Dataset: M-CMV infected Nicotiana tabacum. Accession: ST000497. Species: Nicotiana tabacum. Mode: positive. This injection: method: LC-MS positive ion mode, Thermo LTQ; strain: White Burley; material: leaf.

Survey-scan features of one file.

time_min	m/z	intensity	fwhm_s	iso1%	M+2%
3.04	607.0	2.5e4	2	-	-
3.04	626.2	2.1e4	2	46	-
3.04	454.3	2.0e4	2	-	-
3.05	209.2	7.3e4	2	-	-
3.05	115.2	3.9e4	12	-	-
3.05	403.4	2.2e4	2	-	-
3.05	321.2	2.1e4	2	-	-
3.05	149.1	2.1e4	27	-	-
3.05	505.3	1.9e4	7	-	-
3.05	227.1	1.7e4	5	-	-
3.05	351.2	1.7e4	2	-	-
3.06	489.4	1.7e4	4	-	-
3.06	443.5	3.7e4	2	36	-
3.08	370.2	7.3e4	2	-	-
3.08	375.2	3.1e4	2	-	-
3.08	138.0	2.8e4	3	-	-
3.08	497.4	2.5e4	3	-	-
3.08	494.2	1.9e4	3	-	-
3.08	162.1	5.2e4	3	-	-
3.08	496.4	3.3e4	2	-	-
3.08	369.5	2.2e4	3	-	-
3.08	650.7	1.6e4	3	-	-
3.09	337.2	8.0e4	2	-	-
3.09	332.0	7.9e4	2	35	-
3.09	736.2	3.6e4	3	-	-
3.10	148.1	2.4e4	12	-	-
3.10	400.4	2.4e4	3	-	-
3.10	500.2	1.8e4	7	-	-
3.10	294.2	1.8e4	4	-	-
3.10	586.5	1.7e4	3	40	-
3.10	602.5	1.7e4	9	53	-
3.10	323.7	1.7e4	4	-	-
3.11	182.1	6.6e4	2	-	-
3.11	462.4	2.1e4	3	-	-
3.11	290.3	4.2e4	3	-	-
3.11	232.0	1.7e4	7	-	-
3.11	498.4	1.7e4	6	-	-
3.12	266.2	7.5e4	2	-	-
3.12	432.2	5.1e4	2	-	-
3.12	523.1	5.0e4	3	37	21
3.12	714.4	3.3e4	2	-	-
3.12	223.2	1.8e4	14	-	-
3.12	322.3	1.7e4	5	-	-
3.12	431.5	1.7e4	3	-	-
3.13	315.3	7.7e4	2	24	-
3.13	235.0	5.3e4	3	-	-
3.13	596.4	2.8e4	3	-	-
3.13	271.3	1.9e4	6	-	-
3.14	534.5	4.2e4	2	-	-
3.14	346.3	3.8e4	2	-	-
3.14	617.4	3.1e4	2	35	-
3.14	347.4	3.1e4	3	-	-
3.14	442.4	2.9e4	2	-	-
3.14	423.3	2.9e4	2	36	-
3.14	222.1	2.5e4	3	-	-
3.14	92.1	2.3e4	14	-	-
3.14	762.5	2.0e4	4	35	-
3.14	418.2	2.0e4	2	-	-
3.14	270.3	2.0e4	3	-	-
3.14	616.4	1.9e4	6	-	-
3.14	486.8	1.8e4	4	-	-
3.14	80.2	1.7e4	10	-	-
3.14	82.3	1.6e4	8	-	-
3.14	267.9	5.5e4	3	15	-
3.15	261.6	1.9e4	2	-	-
3.15	505.5	1.8e4	5	-	-
3.16	748.5	3.6e4	3	49	-
3.16	528.4	2.7e4	5	41	-
3.16	395.3	2.6e4	2	-	-
3.16	476.5	8.9e4	2	22	-
3.16	559.4	7.7e4	3	36	19
3.16	553.5	5.8e4	2	-	-
3.16	340.2	4.4e4	2	22	-
3.16	361.3	2.3e4	3	-	-
3.16	542.3	2.0e4	6	-	-
3.16	339.2	1.7e4	3	-	-
3.16	362.2	1.7e4	4	-	-
3.16	131.1	1.6e4	19	-	-
3.17	552.5	6.3e4	3	-	-
3.17	437.4	4.9e4	3	34	26
3.18	371.3	2.2e4	2	40	-
3.18	366.3	2.1e4	2	-	-
3.18	324.3	2.0e4	5	-	-
3.18	384.3	1.9e4	3	-	-
3.18	275.5	1.8e4	8	-	-
3.19	354.9	6.9e4	3	-	-
3.19	215.1	6.9e4	2	-	-
3.19	400.3	5.9e4	2	-	-
3.19	105.1	4.5e4	22	-	-
3.19	600.4	4.4e4	6	39	-
3.19	276.0	2.9e4	2	-	-
3.19	374.2	5.2e4	2	-	-
3.19	384.8	3.6e4	2	-	-
3.19	487.1	3.3e4	3	-	-
3.19	554.2	3.2e4	4	-	-
3.19	260.3	3.0e4	2	-	-
3.19	492.7	2.3e4	3	-	-
3.20	447.4	2.8e4	2	-	-
3.20	316.4	2.3e4	5	-	-
3.20	495.4	2.2e4	3	-	-
3.21	710.5	2.6e4	1	45	-
3.21	430.5	2.2e4	2	-	-
3.21	448.8	8.5e4	3	-	-
3.21	299.2	7.0e4	2	28	-
3.21	327.0	2.3e4	2	-	-
3.21	516.9	2.1e4	3	-	-
3.22	726.4	5.4e4	2	32	-
3.22	171.1	3.8e4	6	-	-
3.22	156.1	3.0e4	2	-	-
3.22	348.2	2.5e4	4	-	-
3.22	248.1	2.1e4	4	-	-
3.22	155.1	1.6e4	5	-	-
3.23	540.1	3.8e4	2	41	-
3.23	448.2	2.8e4	4	-	-
3.23	434.2	2.5e4	7	-	-
3.23	511.2	2.4e4	4	-	-
3.23	472.3	2.3e4	3	-	-
3.24	871.9	2.9e4	2	41	-
3.24	596.5	2.3e4	3	46	-
3.24	346.2	2.0e4	5	-	-
3.25	214.0	5.5e4	2	-	-
3.25	347.4	3.1e4	3	-	-
3.25	748.5	2.3e4	2	48	-
3.25	577.8	2.1e4	3	43	-
3.25	294.2	1.8e4	3	-	-
3.25	468.1	1.6e4	3	-	-
3.26	497.4	5.2e4	2	24	-
3.26	386.1	3.9e4	3	31	-
3.26	226.2	3.3e4	4	-	-
3.26	630.6	2.9e4	4	58	-
3.26	231.1	2.8e4	2	-	-
3.26	254.1	1.9e4	2	-	-
3.26	452.2	1.7e4	11	-	-
3.27	269.1	8.5e4	2	-	-
3.27	685.7	5.4e4	2	38	-
3.27	252.1	5.2e4	2	-	-
3.27	552.5	5.0e4	3	46	20
3.27	286.2	2.7e4	2	-	-
3.27	251.4	1.8e4	3	-	-
3.27	297.4	1.7e4	5	-	-
3.27	423.3	1.7e4	3	-	-
3.28	520.4	5.7e4	3	-	-
3.28	295.3	4.9e4	3	-	-
3.28	296.3	4.7e4	3	-	-
3.28	172.1	4.7e4	4	-	-
3.28	274.2	2.0e4	2	-	-
3.28	488.1	1.9e4	5	-	-
3.28	228.1	1.9e4	3	-	-
3.28	240.1	6.2e4	2	-	-
3.28	257.1	2.2e4	2	-	-
3.28	460.7	1.8e4	3	-	-
3.29	268.2	8.5e4	3	-	-
3.29	586.5	7.8e4	2	45	-
3.29	404.1	3.7e4	2	-	-
3.29	86.2	2.5e4	28	-	-
3.29	482.2	1.8e4	3	-	-
3.29	341.1	1.8e4	2	-	-
3.30	159.1	8.0e4	2	-	-
3.30	218.9	6.9e4	2	-	-
3.30	458.5	4.0e4	2	-	-
3.30	481.3	3.3e4	2	-	-
3.30	462.1	2.1e4	5	-	-
3.30	273.2	2.0e4	3	-	-
3.30	250.2	1.7e4	2	-	-
3.30	368.4	5.6e4	2	30	23
3.30	644.3	1.8e4	3	-	-
3.30	390.4	1.6e4	6	-	-
3.31	463.5	2.5e4	2	-	-
3.31	620.5	1.7e4	3	-	-
3.32	225.1	9.0e4	2	-	-
3.32	406.1	6.4e4	3	26	-
3.32	462.5	4.3e4	2	-	-
3.32	247.2	3.4e4	2	-	-
3.32	242.0	3.3e4	3	-	-
3.32	600.4	3.2e4	3	35	-
3.32	442.1	2.4e4	3	-	-
3.32	207.2	2.1e4	4	-	-
3.32	411.3	1.9e4	3	44	-
3.32	518.3	6.9e4	2	41	-
3.32	729.7	2.6e4	2	-	-
3.32	523.4	2.5e4	2	-	-
3.32	677.0	2.4e4	2	47	-
3.32	222.1	1.9e4	5	-	-
3.32	517.7	1.8e4	3	-	-
3.32	443.3	1.7e4	2	-	-
3.33	337.3	2.6e4	2	-	-
3.33	687.6	2.1e4	4	-	-
3.33	437.5	1.8e4	5	-	-
3.34	352.4	2.4e4	4	-	-
3.34	239.2	8.2e4	2	-	-
3.34	312.4	7.2e4	1	-	-
3.34	364.4	4.7e4	2	-	-
3.34	307.3	4.3e4	3	29	-
3.34	710.4	3.8e4	2	36	-
3.34	313.4	3.3e4	2	-	-
3.34	311.7	2.2e4	3	-	-
3.34	610.1	1.7e4	4	-	-
3.35	703.4	6.2e4	2	-	-
3.35	726.5	4.9e4	3	42	-
3.35	506.3	4.5e4	2	26	-
